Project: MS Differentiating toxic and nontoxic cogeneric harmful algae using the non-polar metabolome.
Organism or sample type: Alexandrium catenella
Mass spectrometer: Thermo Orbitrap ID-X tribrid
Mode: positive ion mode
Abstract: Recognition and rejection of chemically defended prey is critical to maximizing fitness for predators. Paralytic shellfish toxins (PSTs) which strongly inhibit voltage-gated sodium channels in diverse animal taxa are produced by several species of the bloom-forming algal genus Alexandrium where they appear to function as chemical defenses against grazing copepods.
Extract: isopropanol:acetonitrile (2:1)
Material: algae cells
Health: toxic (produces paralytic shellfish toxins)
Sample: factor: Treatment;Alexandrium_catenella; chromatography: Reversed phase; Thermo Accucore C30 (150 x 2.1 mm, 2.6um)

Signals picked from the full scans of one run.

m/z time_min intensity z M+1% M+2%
1020.917 9.12 8.7e5 1 77 -
813.731 9.12 8.6e5 1 54 -
878.854 9.12 7.7e5 1 65 -
973.762 9.12 7.2e5 1 59 20
782.760 9.14 3.7e6 1 49 14
1222.995 9.14 1.5e6 1 84 -
787.715 9.14 9.0e5 1 54 12
1046.932 9.14 6.9e5 1 70 -
862.822 9.15 3.2e6 1 65 20
926.817 9.15 1.2e6 1 78 20
852.838 9.15 7.3e5 1 56 -
1172.979 9.15 6.1e5 1 80 -
1096.948 9.16 4.1e6 1 79 25
1030.880 9.16 4.1e6 1 75 21
1101.903 9.16 1.1e6 1 85 32
932.901 9.16 7.7e5 1 65 28
1174.994 9.16 7.2e5 1 98 53
946.917 9.16 7.1e5 1 70 25
866.854 9.16 6.1e5 1 53 23
867.778 9.16 5.9e5 1 73 27
1181.042 9.16 5.7e5 1 98 -
1148.979 9.17 3.2e6 1 80 35
1074.942 9.17 1.2e6 1 78 31
1088.958 9.17 8.9e5 1 85 38
836.807 9.17 8.6e5 1 63 15
1167.026 9.17 7.3e5 1 105 34
1219.058 9.17 4.9e5 1 86 37
1035.835 9.17 4.7e5 1 74 32
1009.820 9.18 1.9e6 1 76 33
1153.934 9.18 9.1e5 1 79 38
1070.932 9.18 4.6e5 1 79 -
1225.008 9.19 8.6e5 1 101 50
413.266 9.20 1.8e6 1 27 -
1054.880 9.21 2.2e6 1 80 34
1059.835 9.21 4.6e5 1 52 21
301.141 9.21 6.3e5 1 18 -
1275.027 9.22 4.3e5 1 92 40
756.666 9.23 1.6e6 1 53 15
930.849 9.23 1.5e6 1 68 28
980.864 9.23 8.4e5 - - -
932.864 9.24 1.2e6 1 69 -
1249.011 9.24 5.4e5 1 87 -
909.788 9.25 3.6e6 1 61 16
954.849 9.25 1.5e6 1 59 23
922.786 9.26 1.6e6 - - -
907.842 9.26 1.5e6 1 66 -
848.771 9.26 1.3e6 1 70 -
822.755 9.26 1.3e6 - - -
1617.449 9.26 6.6e5 1 97 66
896.770 9.26 4.6e5 - - -
961.899 9.26 4.4e5 - - -
974.911 9.27 4.9e6 1 78 29
988.927 9.27 3.8e6 1 65 19
1770.572 9.27 1.0e6 1 115 90
1791.632 9.27 5.8e5 1 90 60
1747.566 9.28 2.2e6 1 24 -
920.864 9.28 1.4e6 1 67 -
1251.026 9.28 9.0e5 1 71 35
1201.011 9.28 8.3e5 1 82 -
1099.967 9.28 7.5e5 - - -
899.747 9.28 7.1e5 - - -
928.833 9.28 6.8e5 1 73 -
173.448 9.28 6.0e5 - - -
1269.094 9.29 1.5e6 1 76 38
577.519 9.29 1.2e6 1 33 -
951.760 9.29 7.4e5 1 87 -
1022.932 9.29 6.8e5 1 86 -
934.880 9.30 3.5e6 1 67 -
579.535 9.30 1.7e6 1 38 -
910.822 9.30 1.7e6 1 56 -
1031.883 9.30 1.0e6 - - -
892.832 9.30 9.4e5 - - -
605.550 9.30 9.3e5 1 39 -
173.449 9.30 9.1e5 - - -
919.844 9.30 7.8e5 1 78 -
906.849 9.31 3.1e6 - - -
1080.896 9.31 2.8e6 1 81 35
922.880 9.31 2.5e6 1 70 21
1713.585 9.31 2.5e6 1 127 76
1098.963 9.31 1.0e6 - - -
1718.540 9.32 5.8e5 1 128 72
1032.911 9.32 5.3e5 1 66 -
900.750 9.32 4.3e5 - - -
1030.880 9.33 1.3e6 - - -
1126.984 9.33 4.1e5 - - -
1074.964 9.33 3.7e6 1 75 31
1006.895 9.33 1.8e6 1 92 49
857.757 9.33 8.8e5 - - -
858.761 9.33 8.5e5 - - -
1145.042 9.33 5.8e5 - - -
1048.948 9.34 3.1e6 1 80 29
794.681 9.34 1.5e6 1 62 23
1053.903 9.34 8.2e5 1 74 -
1079.919 9.34 8.1e5 1 63 -
806.796 9.34 5.4e5 1 66 -
1119.026 9.34 5.2e5 - - -
962.854 9.34 4.1e5 1 91 -
413.266 9.35 1.0e6 - - -
1133.042 9.35 4.3e5 - - -
1148.979 9.36 4.0e6 1 71 -
954.849 9.36 2.5e6 1 62 13
1127.919 9.36 1.7e6 1 84 29
1193.042 9.36 1.1e6 1 85 -
1207.057 9.36 8.7e5 1 88 30
1153.935 9.36 7.6e5 1 71 -
1219.058 9.36 4.2e5 1 79 -
1174.995 9.37 6.9e5 1 90 -
1315.203 9.37 6.1e5 1 101 55
1020.874 9.38 1.1e6 1 66 34
1100.979 9.40 4.4e6 1 85 32
1155.950 9.40 2.7e6 1 85 31
1221.073 9.40 1.9e6 1 89 35
1235.089 9.40 1.4e6 1 98 43
956.864 9.40 1.3e6 1 70 24
1105.935 9.40 9.4e5 1 76 33
1011.835 9.40 7.5e5 1 60 27
1171.057 9.40 7.3e5 1 81 -
1185.073 9.40 6.5e5 1 71 -
1090.974 9.40 5.3e5 1 86 36
1076.958 9.40 5.0e5 1 101 40
1203.026 9.42 2.1e6 1 100 39
1195.057 9.42 9.1e5 1 81 30
1247.089 9.42 7.0e5 1 79 -
1209.073 9.42 5.6e5 1 111 48
1261.105 9.42 5.0e5 1 103 50
893.836 9.42 4.4e5 1 28 -
1050.943 9.43 1.8e6 1 87 31
985.820 9.43 1.5e6 1 82 23
1064.958 9.43 1.5e6 1 66 27
906.885 9.43 1.4e6 1 69 21
1129.934 9.43 1.1e6 1 90 29
960.932 9.43 1.1e6 1 58 33
1181.966 9.43 1.0e6 1 79 38
920.901 9.43 1.0e6 1 84 29
841.762 9.43 9.5e5 1 70 26
1000.927 9.43 5.7e5 1 70 -
916.870 9.43 4.8e5 1 83 -
1098.964 9.43 4.7e5 - - -
1058.911 9.44 1.1e6 1 89 40
974.948 9.44 7.3e5 1 72 26
815.747 9.44 7.2e5 1 65 16
895.809 9.44 4.4e5 1 84 25
864.838 9.44 1.1e6 1 60 27
880.870 9.44 9.2e5 1 69 26
850.786 9.44 8.6e5 1 60 -
894.885 9.44 8.5e5 1 77 -
1303.058 9.45 9.2e5 1 104 47
1329.073 9.45 4.2e5 1 112 55
1081.935 9.47 2.3e6 1 75 30
1161.073 9.47 1.7e6 1 80 37
1127.998 9.47 8.6e5 - - -
1147.058 9.48 2.5e6 1 72 31
937.820 9.48 8.6e5 1 77 -
1121.042 9.48 4.7e5 1 84 -
1055.919 9.48 4.4e5 1 73 -
1050.964 9.49 2.6e6 1 75 30
1002.943 9.49 2.4e6 1 80 23
1016.958 9.49 1.9e6 1 61 29
956.864 9.49 1.5e6 1 64 -
935.874 9.49 1.3e6 1 20 -
1821.679 9.49 1.0e6 1 112 77
577.519 9.49 4.2e5 1 48 -
1795.663 9.50 3.7e6 1 122 77
1173.073 9.50 1.7e6 1 95 29
962.911 9.50 1.4e6 1 51 -
1107.950 9.50 1.3e6 1 84 39
1187.089 9.50 1.1e6 1 80 -
1800.619 9.50 7.8e5 1 103 55
1154.013 9.50 6.6e5 - - -
948.896 9.50 5.9e5 1 74 -
1297.125 9.50 5.8e5 1 53 -
832.812 9.50 5.1e5 1 60 -
938.854 9.51 5.4e5 1 73 -
173.448 9.51 4.8e5 - - -
1229.042 9.52 1.6e6 1 79 -
1333.250 9.52 1.6e6 1 94 54
950.911 9.52 1.2e6 1 83 23
1558.453 9.52 1.1e6 1 54 -
964.927 9.52 1.0e6 1 57 19
806.796 9.52 9.5e5 1 47 19
1557.449 9.52 7.0e5 - - -
464.373 9.52 6.0e5 - - -
1034.927 9.52 4.7e5 1 76 -
1302.208 9.53 6.7e5 1 86 -
1974.789 9.53 4.8e5 1 120 107
1213.993 9.53 4.5e5 1 43 -
361.222 9.53 4.3e5 1 38 -
369.352 9.54 3.3e6 1 32 6
668.634 9.54 3.0e6 1 47 12
1969.834 9.54 2.3e6 1 147 103
371.316 9.54 2.2e6 1 30 -
982.880 9.54 1.3e6 1 98 -
338.342 9.54 1.0e6 - - -
1957.835 9.54 8.1e5 1 148 104
1155.026 9.54 7.5e5 1 62 30
1324.190 9.54 6.1e5 1 79 44
1359.266 9.54 5.8e5 1 83 63
1209.997 9.54 5.6e5 1 91 40
473.431 9.54 4.5e5 - - -
1133.966 9.54 4.3e5 1 49 -
